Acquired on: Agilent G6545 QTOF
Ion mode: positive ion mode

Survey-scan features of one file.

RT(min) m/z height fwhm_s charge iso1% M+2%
4.34 301.070 4.8e3 3 - - -
4.34 599.233 3.6e3 5 - - -
4.34 251.126 3.4e3 4 - - -
4.34 527.256 2.9e3 5 - - -
4.35 471.184 1.1e4 4 1 23 -
4.35 485.077 1.0e4 9 1 26 -
4.35 621.227 1.0e4 7 1 42 -
4.35 598.322 9.6e3 7 1 36 -
4.35 526.265 6.9e3 5 - - -
4.35 575.097 6.8e3 7 - - -
4.35 592.332 5.6e3 8 1 39 -
4.35 302.981 4.3e3 7 - - -
4.35 582.298 4.2e3 7 1 39 -
4.35 278.053 3.9e3 7 2 36 -
4.35 544.114 3.5e3 6 - - -
4.35 216.196 3.5e3 3 - - -
4.35 625.117 3.3e3 2 - - -
4.35 577.096 3.3e3 3 - - -
4.36 730.306 1.0e4 5 1 51 24
4.36 1091.228 6.5e3 6 - - -
4.36 543.241 6.0e3 9 - - -
4.36 635.245 6.0e3 6 1 36 -
4.36 216.980 5.7e3 8 - - -
4.36 1096.253 5.1e3 3 1 55 -
4.36 252.145 4.0e3 12 - - -
4.36 875.294 3.6e3 4 1 44 45
4.36 564.137 3.2e3 6 - - -
4.36 527.088 2.9e3 5 - - -
4.36 496.254 1.8e4 4 1 32 8
4.36 511.179 1.0e4 3 1 24 -
4.36 825.153 7.1e3 3 2 68 -
4.36 1091.715 6.7e3 2 2 95 -
4.36 542.239 5.2e3 7 - - -
4.36 782.301 4.2e3 6 1 55 -
4.36 399.163 3.3e3 4 - - -
4.36 639.094 3.1e3 4 - - -
4.36 709.231 3.0e3 3 - - -
4.37 981.335 1.3e4 4 1 50 20
4.37 559.095 1.1e4 4 2 63 -
4.37 1098.202 3.1e3 2 2 92 -
